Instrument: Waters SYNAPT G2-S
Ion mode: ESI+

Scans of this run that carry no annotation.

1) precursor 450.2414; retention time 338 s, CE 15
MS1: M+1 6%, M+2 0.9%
| m/z | rel. int. |
|---|---|
| 134.9926 | 47 |
| 189.1242 | 72 |
| 195.1199 | 65 |
| 198.0896 | 93 |
| 208.8842 | 44 |
| 222.0263 | 58 |
| 261.1277 | 51 |
| 272.9821 | 77 |
| 273.1508 | 62 |
| 275.7280 | 58 |
| 277.1787 | 77 |
| 287.0975 | 100 |
| 339.2752 | 47 |
| 391.9556 | 51 |
| 413.1808 | 53 |
| 430.9889 | 44 |
| 432.2763 | 47 |
| 450.2416 | 73 |

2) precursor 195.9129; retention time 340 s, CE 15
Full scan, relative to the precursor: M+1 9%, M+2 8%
| m/z | rel. int. |
|---|---|
| 107.0468 | 31 |
| 134.0366 | 100 |
| 135.0900 | 69 |
| 138.9515 | 39 |
| 139.0348 | 54 |
| 144.0836 | 67 |
| 152.0605 | 42 |
| 153.0661 | 92 |
| 171.0246 | 42 |
| 184.1135 | 29 |

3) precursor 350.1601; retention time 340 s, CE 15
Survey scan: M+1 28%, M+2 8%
| m/z | rel. int. |
|---|---|
| 127.9947 | 43 |
| 135.0643 | 40 |
| 138.9649 | 100 |
| 146.0650 | 52 |
| 158.9757 | 57 |
| 171.0804 | 100 |
| 184.0771 | 40 |
| 189.0527 | 38 |
| 196.8919 | 38 |
| 200.8380 | 45 |
| 234.0251 | 38 |
| 239.1353 | 50 |
| 250.9869 | 62 |
| 268.0170 | 58 |
| 274.1341 | 40 |
| 287.9863 | 38 |
| 289.1137 | 40 |
| 307.0948 | 38 |

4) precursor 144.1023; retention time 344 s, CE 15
| m/z | rel. int. |
|---|---|
| 115.0553 | 100 |
| 117.0615 | 65 |
| 117.0700 | 37 |
| 127.0537 | 27 |

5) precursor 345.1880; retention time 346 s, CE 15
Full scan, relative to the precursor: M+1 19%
| m/z | rel. int. |
|---|---|
| 113.0263 | 6 |
| 119.0904 | 7 |
| 126.9417 | 9 |
| 144.0588 | 8 |
| 147.1191 | 5 |
| 199.8867 | 9 |
| 207.8368 | 8 |
| 221.2014 | 8 |
| 224.0974 | 5 |
| 225.0757 | 5 |
| 255.0681 | 6 |
| 273.1677 | 67 |
| 274.1696 | 14 |
| 274.1766 | 9 |
| 275.1751 | 7 |
| 276.8441 | 9 |
| 315.0467 | 10 |
| 345.1893 | 100 |

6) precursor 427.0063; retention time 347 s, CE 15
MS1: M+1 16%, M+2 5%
| m/z | rel. int. |
|---|---|
| 131.0871 | 34 |
| 171.1117 | 31 |
| 204.9989 | 33 |
| 207.1475 | 38 |
| 214.9588 | 65 |
| 233.0816 | 53 |
| 255.0783 | 100 |
| 257.0825 | 52 |
| 278.0767 | 34 |
| 283.0897 | 31 |
| 299.8036 | 35 |
| 329.1003 | 49 |
| 329.1111 | 34 |
| 340.9701 | 31 |
| 347.0455 | 66 |
| 350.0307 | 35 |
| 359.2168 | 31 |
| 385.1958 | 92 |

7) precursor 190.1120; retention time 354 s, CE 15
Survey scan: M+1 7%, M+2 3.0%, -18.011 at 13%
| m/z | rel. int. |
|---|---|
| 105.0684 | 82 |
| 107.0498 | 34 |
| 107.0875 | 57 |
| 110.0729 | 25 |
| 114.0844 | 20 |
| 121.1010 | 26 |
| 125.0440 | 19 |
| 133.1041 | 24 |
| 143.8324 | 22 |
| 146.9904 | 32 |
| 147.9957 | 100 |
| 147.9998 | 37 |
| 148.0084 | 20 |
| 157.0676 | 24 |
| 166.9998 | 36 |

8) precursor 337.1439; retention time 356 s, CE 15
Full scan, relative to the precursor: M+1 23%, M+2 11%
| m/z | rel. int. |
|---|---|
| 129.0010 | 39 |
| 144.0783 | 36 |
| 159.0170 | 58 |
| 161.0616 | 42 |
| 163.0784 | 37 |
| 163.1088 | 30 |
| 189.0589 | 71 |
| 201.0160 | 30 |
| 219.0687 | 42 |
| 240.0960 | 46 |
| 244.0700 | 40 |
| 251.0638 | 30 |
| 252.9030 | 31 |
| 261.1310 | 40 |
| 265.1115 | 32 |
| 296.9720 | 31 |
| 316.8639 | 100 |
| 325.1143 | 36 |

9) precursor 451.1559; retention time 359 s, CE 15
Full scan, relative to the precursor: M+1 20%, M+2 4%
| m/z | rel. int. |
|---|---|
| 120.0780 | 20 |
| 133.0639 | 19 |
| 163.0077 | 20 |
| 195.0410 | 19 |
| 200.0288 | 28 |
| 201.1198 | 21 |
| 210.0741 | 19 |
| 235.1302 | 73 |
| 241.0790 | 51 |
| 243.0756 | 20 |
| 260.0012 | 21 |
| 277.1784 | 42 |
| 286.1098 | 39 |
| 298.3428 | 20 |
| 302.0288 | 24 |
| 329.0987 | 19 |
| 361.0626 | 20 |
| 384.8544 | 100 |

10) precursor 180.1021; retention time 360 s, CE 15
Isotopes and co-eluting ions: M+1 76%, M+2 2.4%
| m/z | rel. int. |
|---|---|
| 100.9567 | 100 |
| 105.0333 | 45 |
| 105.0725 | 16 |
| 111.0701 | 20 |
| 120.0826 | 90 |
| 121.0744 | 15 |
| 121.0839 | 30 |
| 121.0881 | 18 |
| 134.9741 | 22 |
| 135.9840 | 24 |
| 140.0630 | 26 |
| 145.0425 | 47 |
| 149.0714 | 23 |
| 152.0627 | 18 |
| 152.0897 | 15 |
| 152.0964 | 20 |
| 178.0625 | 35 |

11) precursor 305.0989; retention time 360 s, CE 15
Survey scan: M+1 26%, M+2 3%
| m/z | rel. int. |
|---|---|
| 114.0170 | 54 |
| 120.0780 | 45 |
| 124.0753 | 87 |
| 138.0920 | 33 |
| 147.0809 | 68 |
| 151.0072 | 33 |
| 160.8994 | 28 |
| 170.0740 | 45 |
| 173.1188 | 47 |
| 178.1235 | 25 |
| 180.0990 | 38 |
| 180.1026 | 100 |
| 181.1062 | 39 |
| 209.0838 | 35 |
| 248.0559 | 38 |
| 250.1174 | 31 |
| 259.0555 | 33 |
| 259.2520 | 32 |

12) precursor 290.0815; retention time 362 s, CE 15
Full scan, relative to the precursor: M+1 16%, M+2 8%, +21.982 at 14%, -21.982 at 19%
| m/z | rel. int. |
|---|---|
| 109.0870 | 81 |
| 109.8700 | 65 |
| 133.9798 | 59 |
| 139.0410 | 100 |
| 140.0408 | 54 |
| 143.0289 | 65 |
| 144.0920 | 84 |
| 149.0289 | 54 |
| 157.0635 | 56 |
| 164.0697 | 70 |
| 169.0480 | 56 |
| 190.0651 | 65 |
| 197.0058 | 63 |
| 201.1020 | 65 |
| 222.8024 | 57 |
| 232.8534 | 57 |
| 240.0656 | 97 |
| 275.1662 | 88 |

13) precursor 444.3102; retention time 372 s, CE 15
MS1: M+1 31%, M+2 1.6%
| m/z | rel. int. |
|---|---|
| 119.0521 | 59 |
| 119.0845 | 44 |
| 120.0819 | 50 |
| 121.1029 | 66 |
| 135.0784 | 48 |
| 137.1329 | 44 |
| 139.9581 | 48 |
| 141.0712 | 58 |
| 155.0879 | 46 |
| 165.0541 | 43 |
| 180.1010 | 100 |
| 213.0300 | 39 |
| 218.9682 | 56 |
| 243.1774 | 54 |
| 246.1757 | 46 |
| 307.1999 | 48 |
| 317.0085 | 52 |
| 319.1563 | 52 |

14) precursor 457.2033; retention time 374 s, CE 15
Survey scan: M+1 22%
| m/z | rel. int. |
|---|---|
| 194.9122 | 5 |
| 201.0529 | 12 |
| 203.0610 | 5 |
| 209.7577 | 7 |
| 225.8177 | 8 |
| 242.1148 | 5 |
| 275.0832 | 5 |
| 281.1722 | 100 |
| 281.7768 | 7 |
| 282.1760 | 12 |
| 300.1685 | 7 |
| 335.1576 | 6 |
| 340.1536 | 6 |
| 344.1801 | 8 |
| 380.1945 | 8 |
| 391.1696 | 6 |
| 452.8389 | 5 |
| 457.2034 | 9 |

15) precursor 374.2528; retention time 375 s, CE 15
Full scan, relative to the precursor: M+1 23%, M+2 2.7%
| m/z | rel. int. |
|---|---|
| 125.0268 | 47 |
| 133.1018 | 59 |
| 138.0513 | 41 |
| 142.0742 | 58 |
| 145.0991 | 92 |
| 149.1342 | 44 |
| 160.9877 | 47 |
| 178.0508 | 67 |
| 195.1424 | 57 |
| 221.0954 | 60 |
| 230.0391 | 49 |
| 255.2030 | 41 |
| 256.1787 | 42 |
| 268.1303 | 67 |
| 296.1205 | 46 |
| 315.0873 | 47 |
| 317.7862 | 100 |
| 374.2496 | 52 |

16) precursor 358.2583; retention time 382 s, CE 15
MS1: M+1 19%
| m/z | rel. int. |
|---|---|
| 119.0171 | 37 |
| 129.0665 | 41 |
| 133.0995 | 35 |
| 144.1033 | 34 |
| 163.1466 | 36 |
| 164.0838 | 47 |
| 171.0461 | 38 |
| 180.9996 | 39 |
| 186.0358 | 38 |
| 211.0226 | 46 |
| 224.1061 | 72 |
| 246.1037 | 35 |
| 255.0957 | 84 |
| 317.1041 | 35 |
| 329.0580 | 76 |
| 329.0694 | 41 |
| 347.8549 | 36 |
| 358.2621 | 100 |

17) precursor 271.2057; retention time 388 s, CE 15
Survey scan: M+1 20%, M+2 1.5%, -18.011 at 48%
| m/z | rel. int. |
|---|---|
| 119.0499 | 17 |
| 147.0443 | 26 |
| 153.0187 | 100 |
| 154.0215 | 5 |

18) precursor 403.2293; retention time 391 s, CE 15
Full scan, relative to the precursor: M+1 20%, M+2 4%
| m/z | rel. int. |
|---|---|
| 105.0717 | 3 |
| 220.0254 | 4 |
| 236.0688 | 5 |
| 278.1048 | 3 |
| 331.2090 | 100 |
| 332.2126 | 21 |
| 333.2130 | 7 |
| 343.3206 | 3 |
| 364.3949 | 3 |
| 384.2648 | 9 |
| 403.2249 | 28 |
| 403.2324 | 39 |

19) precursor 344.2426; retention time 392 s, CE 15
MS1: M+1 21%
| m/z | rel. int. |
|---|---|
| 117.0693 | 100 |
| 123.1166 | 84 |
| 129.0708 | 62 |
| 163.0748 | 59 |
| 173.1360 | 59 |
| 180.1032 | 79 |
| 181.0642 | 74 |
| 182.0959 | 84 |
| 190.0891 | 59 |
| 190.9806 | 57 |
| 192.9947 | 59 |
| 209.0982 | 81 |
| 211.1269 | 65 |
| 224.1018 | 74 |
| 225.1403 | 59 |
| 254.1992 | 59 |
| 266.1060 | 67 |
| 329.2186 | 69 |

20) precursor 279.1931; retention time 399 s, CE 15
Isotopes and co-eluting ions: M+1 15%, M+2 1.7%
| m/z | rel. int. |
|---|---|
| 110.0229 | 14 |
| 127.8345 | 6 |
| 131.0841 | 6 |
| 132.1710 | 6 |
| 134.0944 | 5 |
| 149.0586 | 5 |
| 149.0907 | 8 |
| 157.1705 | 7 |
| 165.9175 | 5 |
| 171.9849 | 6 |
| 188.2294 | 7 |
| 190.0948 | 5 |
| 201.0469 | 11 |
| 221.1234 | 5 |
| 233.0857 | 9 |
| 266.9687 | 9 |
| 275.7570 | 14 |
| 279.1929 | 100 |

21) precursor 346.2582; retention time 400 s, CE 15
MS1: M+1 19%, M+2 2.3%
| m/z | rel. int. |
|---|---|
| 105.0708 | 100 |
| 106.0754 | 55 |
| 117.0686 | 53 |
| 123.0446 | 58 |
| 128.0626 | 82 |
| 147.0767 | 37 |
| 149.0952 | 38 |
| 149.1364 | 79 |
| 157.1019 | 37 |
| 173.0961 | 38 |
| 174.1365 | 42 |
| 175.1092 | 74 |
| 204.1802 | 51 |
| 223.1029 | 71 |
| 241.1329 | 41 |
| 242.2740 | 41 |
| 251.0916 | 45 |
| 259.0676 | 53 |

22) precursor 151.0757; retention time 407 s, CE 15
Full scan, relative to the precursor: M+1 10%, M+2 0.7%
| m/z | rel. int. |
|---|---|
| 134.0838 | 100 |

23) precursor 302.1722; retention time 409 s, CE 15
| m/z | rel. int. |
|---|---|
| 115.0553 | 100 |
| 127.0568 | 55 |
| 133.0632 | 67 |
| 133.1030 | 76 |
| 142.0784 | 40 |
| 144.0952 | 45 |
| 149.1327 | 62 |
| 150.0632 | 49 |
| 158.0843 | 48 |
| 161.0943 | 48 |
| 171.1203 | 47 |
| 177.0548 | 54 |
| 195.1108 | 57 |
| 195.8859 | 51 |
| 200.0320 | 48 |
| 215.1412 | 74 |
| 216.0494 | 45 |
| 257.0750 | 43 |

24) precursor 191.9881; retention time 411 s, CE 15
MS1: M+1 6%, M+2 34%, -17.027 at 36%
| m/z | rel. int. |
|---|---|
| 102.9981 | 24 |
| 105.0684 | 24 |
| 107.0486 | 76 |
| 111.0011 | 90 |
| 111.1345 | 18 |
| 112.0077 | 20 |
| 115.0545 | 32 |
| 116.0647 | 27 |
| 118.9447 | 16 |
| 133.1028 | 38 |
| 135.0418 | 18 |
| 152.0641 | 31 |
| 165.0689 | 100 |
| 170.0179 | 17 |
| 172.2116 | 27 |
| 178.0785 | 15 |

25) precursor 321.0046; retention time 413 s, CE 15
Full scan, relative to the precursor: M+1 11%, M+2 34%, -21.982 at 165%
| m/z | rel. int. |
|---|---|
| 128.0593 | 77 |
| 133.1015 | 58 |
| 142.0758 | 69 |
| 161.0249 | 79 |
| 170.0385 | 58 |
| 176.1091 | 56 |
| 183.8779 | 60 |
| 191.0806 | 58 |
| 195.1137 | 62 |
| 201.1630 | 58 |
| 202.0835 | 54 |
| 209.0977 | 54 |
| 209.1307 | 71 |
| 211.1209 | 54 |
| 213.1298 | 79 |
| 239.0948 | 54 |
| 243.7995 | 75 |
| 262.9532 | 100 |

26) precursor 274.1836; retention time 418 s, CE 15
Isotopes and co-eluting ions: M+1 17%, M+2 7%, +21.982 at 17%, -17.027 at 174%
| m/z | rel. int. |
|---|---|
| 111.0046 | 52 |
| 127.0526 | 54 |
| 133.9093 | 56 |
| 156.8884 | 100 |
| 170.0400 | 70 |
| 178.0332 | 57 |
| 184.0653 | 60 |
| 193.9767 | 54 |
| 201.0611 | 63 |
| 202.0823 | 83 |
| 213.1307 | 52 |
| 216.1236 | 51 |
| 218.0280 | 52 |
| 228.1461 | 60 |
| 244.1396 | 51 |
| 251.1143 | 56 |
| 252.9605 | 51 |
| 255.1496 | 62 |

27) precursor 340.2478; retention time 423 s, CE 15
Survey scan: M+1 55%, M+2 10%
| m/z | rel. int. |
|---|---|
| 105.0688 | 100 |
| 151.0200 | 52 |
| 152.1477 | 45 |
| 158.0844 | 42 |
| 168.0852 | 68 |
| 172.0476 | 46 |
| 179.0761 | 51 |
| 183.0578 | 72 |
| 197.0632 | 48 |
| 209.8377 | 51 |
| 227.0775 | 55 |
| 253.1548 | 45 |
| 257.1565 | 55 |
| 260.1715 | 43 |
| 281.0893 | 45 |
| 281.0966 | 43 |
| 281.1736 | 61 |
| 338.0334 | 81 |

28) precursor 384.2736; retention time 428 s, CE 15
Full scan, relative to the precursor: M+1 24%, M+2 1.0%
| m/z | rel. int. |
|---|---|
| 117.0700 | 18 |
| 133.0665 | 19 |
| 150.0392 | 34 |
| 163.0776 | 20 |
| 169.0994 | 22 |
| 171.0783 | 26 |
| 197.0817 | 20 |
| 205.1565 | 19 |
| 232.0403 | 36 |
| 311.8214 | 24 |
| 323.0687 | 36 |
| 324.1869 | 39 |
| 325.1540 | 24 |
| 340.7581 | 22 |
| 343.1250 | 21 |
| 346.7010 | 23 |
| 369.1677 | 23 |
| 384.2701 | 100 |

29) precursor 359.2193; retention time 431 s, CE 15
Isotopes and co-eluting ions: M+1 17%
| m/z | rel. int. |
|---|---|
| 105.0043 | 7 |
| 117.8816 | 7 |
| 120.9426 | 5 |
| 125.1531 | 6 |
| 130.8921 | 5 |
| 136.9222 | 6 |
| 190.0352 | 6 |
| 261.9266 | 5 |
| 262.0928 | 5 |
| 274.2810 | 7 |
| 276.1229 | 11 |
| 277.1075 | 5 |
| 277.1236 | 6 |
| 299.0932 | 5 |
| 305.1016 | 6 |
| 315.8791 | 8 |
| 320.1174 | 6 |
| 359.2197 | 100 |

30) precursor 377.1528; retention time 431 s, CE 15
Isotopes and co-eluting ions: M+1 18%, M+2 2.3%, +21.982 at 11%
| m/z | rel. int. |
|---|---|
| 129.0657 | 30 |
| 146.0612 | 28 |
| 150.0390 | 26 |
| 154.9127 | 39 |
| 160.0800 | 23 |
| 169.0880 | 26 |
| 178.0319 | 36 |
| 179.0347 | 24 |
| 193.0541 | 26 |
| 204.0489 | 100 |
| 205.0512 | 48 |
| 220.0807 | 23 |
| 221.0854 | 25 |
| 248.0725 | 41 |
| 249.0809 | 32 |
| 281.0887 | 28 |
| 302.7638 | 24 |
| 310.1405 | 24 |

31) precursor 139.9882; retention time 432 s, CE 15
| m/z | rel. int. |
|---|---|
| 100.9593 | 52 |
| 115.0584 | 100 |
| 128.0610 | 95 |

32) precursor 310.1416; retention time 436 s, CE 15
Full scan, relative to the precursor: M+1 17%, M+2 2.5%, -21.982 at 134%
| m/z | rel. int. |
|---|---|
| 127.9334 | 21 |
| 165.0218 | 21 |
| 167.0012 | 23 |
| 170.0812 | 15 |
| 173.9452 | 20 |
| 175.0198 | 14 |
| 184.0758 | 16 |
| 186.1357 | 17 |
| 187.0818 | 16 |
| 208.0793 | 17 |
| 209.8694 | 20 |
| 212.1224 | 15 |
| 230.1394 | 25 |
| 234.0938 | 39 |
| 236.1068 | 19 |
| 238.1022 | 25 |
| 295.0628 | 15 |
| 310.1426 | 100 |

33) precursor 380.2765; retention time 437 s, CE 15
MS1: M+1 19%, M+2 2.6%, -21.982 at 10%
| m/z | rel. int. |
|---|---|
| 124.9889 | 31 |
| 142.0782 | 38 |
| 165.0174 | 31 |
| 170.9947 | 31 |
| 176.0296 | 61 |
| 181.0328 | 89 |
| 188.0712 | 64 |
| 219.0345 | 38 |
| 253.1574 | 48 |
| 258.1638 | 31 |
| 264.1350 | 38 |
| 269.1482 | 31 |
| 284.1617 | 38 |
| 320.0938 | 61 |
| 333.1506 | 34 |
| 370.8350 | 36 |
| 372.8347 | 33 |
| 380.2711 | 100 |

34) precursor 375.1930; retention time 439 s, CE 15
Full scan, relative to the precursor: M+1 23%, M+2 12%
| m/z | rel. int. |
|---|---|
| 119.0457 | 30 |
| 121.9655 | 24 |
| 135.0098 | 42 |
| 145.1038 | 54 |
| 147.1164 | 29 |
| 177.0634 | 24 |
| 203.9987 | 36 |
| 220.0542 | 33 |
| 249.1588 | 25 |
| 276.8893 | 30 |
| 293.1447 | 27 |
| 296.3548 | 28 |
| 333.1776 | 34 |
| 333.2059 | 35 |
| 336.1525 | 31 |
| 336.1614 | 100 |
| 339.8063 | 29 |
| 343.0520 | 29 |

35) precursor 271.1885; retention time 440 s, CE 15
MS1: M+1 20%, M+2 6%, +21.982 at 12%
| m/z | rel. int. |
|---|---|
| 121.1019 | 16 |
| 133.1042 | 12 |
| 134.0694 | 11 |
| 135.1190 | 9 |
| 147.0845 | 10 |
| 160.1169 | 19 |
| 173.0962 | 24 |
| 176.1503 | 18 |
| 180.0834 | 16 |
| 181.1025 | 14 |
| 191.1051 | 13 |
| 199.1369 | 13 |
| 214.0688 | 11 |
| 222.0909 | 10 |
| 228.1737 | 13 |
| 237.1656 | 25 |
| 261.7735 | 13 |
| 271.1899 | 100 |

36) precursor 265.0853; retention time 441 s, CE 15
| m/z | rel. int. |
|---|---|
| 117.0691 | 49 |
| 119.0850 | 60 |
| 145.0000 | 43 |
| 157.1843 | 66 |
| 168.0431 | 43 |
| 169.1028 | 43 |
| 171.1146 | 62 |
| 175.1107 | 70 |
| 182.0597 | 89 |
| 182.1875 | 45 |
| 183.9823 | 47 |
| 195.0882 | 83 |
| 201.0780 | 100 |
| 206.0849 | 85 |
| 208.1022 | 98 |
| 217.1558 | 53 |
| 240.1031 | 45 |
| 261.0780 | 47 |

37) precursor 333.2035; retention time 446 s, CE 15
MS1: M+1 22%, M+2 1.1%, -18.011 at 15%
| m/z | rel. int. |
|---|---|
| 120.0781 | 37 |
| 122.0306 | 31 |
| 135.0781 | 31 |
| 142.0779 | 35 |
| 143.0834 | 31 |
| 161.0964 | 41 |
| 167.0309 | 50 |
| 173.0940 | 32 |
| 188.0742 | 33 |
| 217.1569 | 100 |
| 217.1651 | 33 |
| 218.1512 | 40 |
| 235.1593 | 44 |
| 236.0947 | 31 |
| 272.8763 | 53 |
| 275.0345 | 35 |
| 277.1385 | 30 |
| 333.2047 | 36 |

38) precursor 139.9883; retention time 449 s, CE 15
| m/z | rel. int. |
|---|---|
| 112.0754 | 80 |
| 124.8791 | 100 |

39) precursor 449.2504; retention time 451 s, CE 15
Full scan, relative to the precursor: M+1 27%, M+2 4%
| m/z | rel. int. |
|---|---|
| 109.0489 | 4 |
| 119.0876 | 7 |
| 147.1168 | 5 |
| 163.0161 | 4 |
| 229.1932 | 5 |
| 231.1726 | 5 |
| 317.8580 | 5 |
| 328.7967 | 9 |
| 339.2642 | 10 |
| 340.2796 | 5 |
| 388.4236 | 5 |
| 390.8883 | 5 |
| 394.0904 | 4 |
| 412.4335 | 5 |
| 414.3007 | 16 |
| 431.2374 | 80 |
| 432.2459 | 28 |
| 449.2509 | 100 |

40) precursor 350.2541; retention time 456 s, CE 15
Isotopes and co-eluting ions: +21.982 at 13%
| m/z | rel. int. |
|---|---|
| 117.0163 | 37 |
| 118.0294 | 59 |
| 128.0623 | 41 |
| 163.0153 | 91 |
| 165.0688 | 37 |
| 175.0793 | 50 |
| 191.0744 | 59 |
| 193.0939 | 76 |
| 195.0952 | 52 |
| 203.0872 | 41 |
| 228.0755 | 52 |
| 239.1282 | 39 |
| 264.0968 | 100 |
| 269.1197 | 39 |
| 287.1247 | 39 |
| 290.2668 | 98 |
| 291.1314 | 50 |
| 294.0960 | 59 |

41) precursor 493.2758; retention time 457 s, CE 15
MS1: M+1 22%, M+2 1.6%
| m/z | rel. int. |
|---|---|
| 142.9390 | 4 |
| 158.1069 | 4 |
| 184.8860 | 6 |
| 201.1135 | 5 |
| 236.9970 | 5 |
| 282.0717 | 6 |
| 287.1637 | 6 |
| 335.0885 | 5 |
| 345.1759 | 6 |
| 373.0769 | 4 |
| 405.1960 | 5 |
| 417.2642 | 9 |
| 437.2576 | 5 |
| 444.3188 | 7 |
| 475.2630 | 31 |
| 476.2607 | 5 |
| 476.2679 | 14 |
| 493.2780 | 100 |

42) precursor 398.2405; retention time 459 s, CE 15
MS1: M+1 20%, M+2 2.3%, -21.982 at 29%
| m/z | rel. int. |
|---|---|
| 398.2403 | 100 |

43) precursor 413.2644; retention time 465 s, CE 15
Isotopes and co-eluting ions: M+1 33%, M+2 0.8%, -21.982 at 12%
| m/z | rel. int. |
|---|---|
| 100.1088 | 29 |
| 156.0858 | 31 |
| 165.0700 | 38 |
| 181.0567 | 44 |
| 206.0235 | 50 |
| 214.0843 | 42 |
| 224.0032 | 29 |
| 230.0603 | 44 |
| 233.8020 | 37 |
| 252.1188 | 29 |
| 268.3317 | 38 |
| 271.1950 | 29 |
| 273.1683 | 73 |
| 289.1750 | 46 |
| 294.1837 | 56 |
| 323.0987 | 71 |
| 382.1594 | 50 |
| 413.2705 | 100 |

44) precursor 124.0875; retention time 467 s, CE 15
| m/z | rel. int. |
|---|---|
| 100.0133 | 42 |
| 101.0300 | 46 |
| 102.8496 | 35 |
| 107.0591 | 100 |
| 110.0857 | 26 |
| 113.9986 | 79 |
| 114.8569 | 28 |
| 117.0562 | 70 |
| 124.0857 | 72 |

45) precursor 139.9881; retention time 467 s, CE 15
| m/z | rel. int. |
|---|---|
| 103.0558 | 100 |

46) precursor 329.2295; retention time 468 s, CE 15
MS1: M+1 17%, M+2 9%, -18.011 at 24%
| m/z | rel. int. |
|---|---|
| 135.0642 | 45 |
| 144.0940 | 100 |
| 152.0588 | 48 |
| 161.0647 | 34 |
| 175.0164 | 52 |
| 179.1027 | 43 |
| 181.0114 | 43 |
| 194.0589 | 73 |
| 204.0984 | 55 |
| 254.2489 | 43 |
| 268.2696 | 57 |
| 269.1566 | 52 |

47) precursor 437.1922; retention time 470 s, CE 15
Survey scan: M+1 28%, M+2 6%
| m/z | rel. int. |
|---|---|
| 114.0543 | 2 |
| 168.8677 | 3 |
| 177.1128 | 4 |
| 205.7724 | 3 |
| 208.0886 | 2 |
| 241.0064 | 3 |
| 247.1070 | 3 |
| 249.0647 | 2 |
| 262.1600 | 3 |
| 284.2564 | 2 |
| 310.1204 | 2 |
| 317.9545 | 4 |
| 337.1002 | 3 |
| 363.1676 | 3 |
| 367.0869 | 3 |
| 379.1753 | 2 |
| 418.3277 | 3 |
| 437.1913 | 100 |

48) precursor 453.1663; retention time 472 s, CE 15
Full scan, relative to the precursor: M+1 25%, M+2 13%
| m/z | rel. int. |
|---|---|
| 140.0742 | 67 |
| 164.9037 | 100 |
| 164.9219 | 80 |
| 176.0599 | 82 |
| 223.1287 | 82 |
| 243.1228 | 45 |
| 243.8356 | 55 |
| 246.0212 | 92 |
| 296.1100 | 60 |
| 311.0842 | 57 |
| 325.8320 | 55 |
| 340.7717 | 50 |
| 385.1680 | 48 |
| 413.1316 | 55 |
| 414.0428 | 62 |
| 419.3447 | 48 |
| 420.7946 | 48 |
| 439.2938 | 62 |

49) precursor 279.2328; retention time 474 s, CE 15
| m/z | rel. int. |
|---|---|
| 115.0557 | 50 |
| 118.0414 | 16 |
| 119.0885 | 21 |
| 134.0969 | 27 |
| 138.8909 | 52 |
| 139.1136 | 29 |
| 148.0781 | 18 |
| 149.9071 | 18 |
| 153.9266 | 16 |
| 156.8862 | 31 |
| 167.0901 | 20 |
| 200.2002 | 18 |
| 201.0414 | 34 |
| 201.0480 | 100 |
| 202.0520 | 42 |
| 205.0645 | 15 |
| 216.9802 | 26 |
| 240.1658 | 16 |

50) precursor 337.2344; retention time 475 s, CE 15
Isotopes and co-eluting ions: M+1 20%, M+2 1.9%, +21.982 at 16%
| m/z | rel. int. |
|---|---|
| 105.0028 | 9 |
| 106.0730 | 13 |
| 119.0837 | 16 |
| 145.0848 | 9 |
| 161.1171 | 9 |
| 162.9211 | 10 |
| 200.0936 | 10 |
| 207.0618 | 10 |
| 212.0554 | 13 |
| 215.8325 | 34 |
| 223.1274 | 49 |
| 225.1087 | 10 |
| 233.9104 | 27 |
| 236.8265 | 10 |
| 279.1919 | 9 |
| 304.8995 | 10 |
| 332.8270 | 24 |
| 337.2347 | 100 |

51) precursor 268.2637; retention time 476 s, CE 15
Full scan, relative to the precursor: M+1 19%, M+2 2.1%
| m/z | rel. int. |
|---|---|
| 100.9569 | 49 |
| 105.0680 | 37 |
| 119.0855 | 57 |
| 141.0693 | 71 |
| 148.9243 | 37 |
| 150.0012 | 55 |
| 158.0552 | 53 |
| 164.0715 | 39 |
| 182.0725 | 35 |
| 185.9054 | 57 |
| 189.0995 | 35 |
| 192.2029 | 53 |
| 204.2422 | 34 |
| 226.1596 | 39 |
| 237.0611 | 43 |
| 241.0986 | 47 |
| 252.1642 | 39 |
| 268.2610 | 100 |

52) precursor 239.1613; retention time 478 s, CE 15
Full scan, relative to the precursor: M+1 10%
| m/z | rel. int. |
|---|---|
| 105.0255 | 100 |
| 121.9533 | 38 |
| 124.1035 | 52 |
| 126.9563 | 36 |
| 140.8358 | 56 |
| 150.1329 | 44 |
| 154.0449 | 56 |
| 167.0261 | 54 |
| 171.9045 | 38 |
| 174.2114 | 43 |
| 183.1985 | 36 |
| 185.0806 | 45 |
| 188.2343 | 41 |
| 188.8926 | 45 |
| 193.9046 | 37 |
| 197.8631 | 41 |
| 212.0035 | 63 |
| 224.2520 | 39 |

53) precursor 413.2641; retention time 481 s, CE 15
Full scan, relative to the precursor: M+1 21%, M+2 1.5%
| m/z | rel. int. |
|---|---|
| 110.1036 | 71 |
| 119.0841 | 66 |
| 135.9839 | 55 |
| 165.9992 | 66 |
| 184.8920 | 71 |
| 190.1821 | 45 |
| 199.0745 | 63 |
| 213.1260 | 71 |
| 233.1552 | 37 |
| 257.8566 | 53 |
| 258.0741 | 76 |
| 283.8012 | 58 |
| 290.7807 | 100 |
| 299.2326 | 50 |
| 344.8444 | 58 |
| 347.1877 | 87 |
| 386.1873 | 55 |

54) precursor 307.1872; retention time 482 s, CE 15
| m/z | rel. int. |
|---|---|
| 122.0986 | 51 |
| 147.1189 | 38 |
| 148.0860 | 59 |
| 156.8918 | 77 |
| 164.0366 | 54 |
| 174.8998 | 72 |
| 189.8316 | 59 |
| 197.0324 | 100 |
| 268.2904 | 41 |
| 292.0426 | 82 |
| 307.1871 | 95 |

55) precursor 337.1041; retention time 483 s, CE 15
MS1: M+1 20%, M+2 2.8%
| m/z | rel. int. |
|---|---|
| 107.0860 | 41 |
| 109.1437 | 39 |
| 112.8658 | 60 |
| 132.1627 | 39 |
| 149.0319 | 47 |
| 175.2069 | 38 |
| 198.8095 | 47 |
| 211.1461 | 43 |
| 220.7742 | 39 |
| 255.3080 | 40 |
| 263.8573 | 55 |
| 264.1140 | 38 |
| 289.3335 | 44 |
| 306.8150 | 41 |
| 318.0439 | 61 |
| 326.9810 | 40 |
| 331.9673 | 41 |
| 337.1086 | 100 |

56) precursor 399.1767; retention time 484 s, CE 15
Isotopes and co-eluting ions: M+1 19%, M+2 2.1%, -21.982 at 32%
| m/z | rel. int. |
|---|---|
| 138.9830 | 39 |
| 150.9854 | 40 |
| 188.2389 | 49 |
| 200.0434 | 30 |
| 261.0388 | 31 |
| 264.0719 | 28 |
| 287.0705 | 28 |
| 292.0648 | 28 |
| 295.7077 | 97 |
| 307.8142 | 34 |
| 314.6813 | 49 |
| 316.3198 | 72 |
| 318.3942 | 28 |
| 330.2215 | 31 |
| 342.8328 | 34 |
| 356.1987 | 30 |
| 366.6528 | 39 |
| 399.1737 | 100 |

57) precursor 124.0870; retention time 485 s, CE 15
| m/z | rel. int. |
|---|---|
| 111.2688 | 100 |

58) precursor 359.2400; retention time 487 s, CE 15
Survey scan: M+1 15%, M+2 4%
| m/z | rel. int. |
|---|---|
| 108.9412 | 1 |
| 112.1437 | 1 |
| 116.8878 | 1 |
| 120.8389 | 1 |
| 135.1688 | 1 |
| 155.0484 | 1 |
| 217.2061 | 1 |
| 221.0096 | 1 |
| 237.2787 | 1 |
| 239.8701 | 2 |
| 240.9114 | 2 |
| 262.7950 | 2 |
| 316.1950 | 1 |
| 320.3455 | 2 |
| 320.8720 | 1 |
| 326.6687 | 1 |
| 346.9478 | 2 |
| 359.2398 | 100 |

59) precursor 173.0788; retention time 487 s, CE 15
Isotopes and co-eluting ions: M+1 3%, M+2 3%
| m/z | rel. int. |
|---|---|
| 124.0276 | 54 |
| 128.0625 | 91 |
| 131.9300 | 61 |
| 141.0679 | 100 |
| 147.0128 | 51 |
| 157.0880 | 35 |
| 171.1065 | 37 |

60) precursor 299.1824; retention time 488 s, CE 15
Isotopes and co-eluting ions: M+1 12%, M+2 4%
| m/z | rel. int. |
|---|---|
| 107.0880 | 42 |
| 115.0535 | 42 |
| 121.1028 | 64 |
| 122.0063 | 39 |
| 129.0878 | 50 |
| 183.9921 | 42 |
| 185.1273 | 64 |
| 198.8705 | 42 |
| 212.1126 | 53 |
| 219.7493 | 86 |
| 235.8892 | 94 |
| 241.2351 | 44 |
| 250.9891 | 50 |
| 253.1787 | 50 |
| 261.0823 | 100 |
| 265.0182 | 81 |
| 281.1878 | 83 |
| 293.7196 | 94 |

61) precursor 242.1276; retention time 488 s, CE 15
| m/z | rel. int. |
|---|---|
| 117.9681 | 34 |
| 131.9443 | 38 |
| 160.0863 | 93 |
| 169.1016 | 52 |
| 170.0598 | 93 |
| 172.1101 | 45 |
| 188.1177 | 100 |
| 213.0752 | 82 |

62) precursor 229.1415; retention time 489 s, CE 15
| m/z | rel. int. |
|---|---|
| 103.0935 | 49 |
| 107.0588 | 53 |
| 109.0066 | 51 |
| 127.0575 | 100 |
| 133.0990 | 51 |
| 148.0890 | 30 |
| 174.1266 | 30 |
| 184.0731 | 51 |
| 201.0484 | 46 |

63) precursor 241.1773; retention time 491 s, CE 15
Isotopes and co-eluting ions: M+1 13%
| m/z | rel. int. |
|---|---|
| 105.0564 | 45 |
| 111.9121 | 57 |
| 117.1029 | 45 |
| 119.0048 | 100 |
| 120.9200 | 51 |
| 122.0279 | 50 |
| 122.1165 | 40 |
| 127.8492 | 50 |
| 145.9216 | 55 |
| 147.0442 | 47 |
| 160.8604 | 86 |
| 161.9740 | 37 |
| 169.8615 | 39 |
| 173.9910 | 79 |
| 186.1050 | 45 |
| 199.0838 | 40 |
| 202.8902 | 38 |
| 238.1033 | 38 |

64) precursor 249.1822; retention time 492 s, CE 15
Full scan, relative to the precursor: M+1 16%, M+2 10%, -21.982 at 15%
| m/z | rel. int. |
|---|---|
| 105.0695 | 42 |
| 108.9973 | 35 |
| 120.0565 | 44 |
| 121.1013 | 35 |
| 145.0637 | 58 |
| 149.0246 | 100 |
| 155.0865 | 62 |
| 186.2084 | 44 |
| 189.1097 | 40 |
| 192.1035 | 46 |
| 200.1709 | 46 |
| 203.1730 | 77 |
| 207.0514 | 31 |
| 216.8051 | 31 |
| 231.1700 | 31 |
| 235.7922 | 38 |
| 247.0471 | 42 |
| 249.1824 | 33 |

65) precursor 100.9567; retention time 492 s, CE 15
| m/z | rel. int. |
|---|---|
| 100.0734 | 100 |

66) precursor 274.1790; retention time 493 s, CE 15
| m/z | rel. int. |
|---|---|
| 105.0709 | 61 |
| 117.0706 | 39 |
| 122.8513 | 100 |
| 136.8933 | 50 |
| 141.0692 | 76 |
| 154.8947 | 37 |
| 162.1271 | 95 |
| 163.1074 | 42 |

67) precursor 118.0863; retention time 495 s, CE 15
| m/z | rel. int. |
|---|---|
| 109.8078 | 100 |

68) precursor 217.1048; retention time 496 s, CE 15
| m/z | rel. int. |
|---|---|
| 115.0541 | 100 |
| 135.0781 | 57 |
| 140.9830 | 39 |
| 160.0764 | 51 |
| 161.0935 | 31 |
| 174.1314 | 43 |
| 177.0430 | 45 |
| 203.1190 | 37 |

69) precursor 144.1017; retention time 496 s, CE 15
| m/z | rel. int. |
|---|---|
| 109.9939 | 100 |

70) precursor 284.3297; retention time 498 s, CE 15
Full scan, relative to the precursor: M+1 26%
| m/z | rel. int. |
|---|---|
| 100.9870 | 14 |
| 109.9707 | 11 |
| 142.0136 | 12 |
| 144.9478 | 12 |
| 146.0023 | 18 |
| 146.1245 | 12 |
| 173.9978 | 16 |
| 186.2300 | 14 |
| 223.1710 | 17 |
| 241.1184 | 15 |
| 246.1136 | 17 |
| 247.9124 | 11 |
| 250.7229 | 12 |
| 252.1469 | 16 |
| 255.1651 | 10 |
| 265.9845 | 12 |
| 270.3042 | 10 |
| 284.3302 | 100 |

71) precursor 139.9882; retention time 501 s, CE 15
| m/z | rel. int. |
|---|---|
| 101.9605 | 100 |

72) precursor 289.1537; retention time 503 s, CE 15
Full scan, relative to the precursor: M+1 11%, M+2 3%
| m/z | rel. int. |
|---|---|
| 119.0837 | 44 |
| 122.0366 | 33 |
| 132.8768 | 74 |
| 145.0782 | 37 |
| 151.1248 | 41 |
| 206.9728 | 60 |
| 217.1977 | 100 |
| 233.0968 | 42 |
| 241.9519 | 42 |
| 261.1241 | 65 |
| 263.9196 | 33 |
| 265.0410 | 35 |

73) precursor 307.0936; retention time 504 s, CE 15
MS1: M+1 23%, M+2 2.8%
| m/z | rel. int. |
|---|---|
| 116.8803 | 80 |
| 180.7999 | 32 |
| 184.8867 | 100 |
| 191.0404 | 37 |
| 267.0978 | 31 |
| 288.0978 | 44 |
| 289.6817 | 25 |

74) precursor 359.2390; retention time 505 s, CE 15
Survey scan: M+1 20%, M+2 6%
| m/z | rel. int. |
|---|---|
| 119.0819 | 11 |
| 119.0856 | 4 |
| 185.2122 | 5 |
| 268.3000 | 6 |
| 286.2534 | 7 |
| 293.1011 | 6 |
| 295.2043 | 8 |
| 319.3549 | 7 |
| 330.7083 | 11 |
| 359.2421 | 100 |
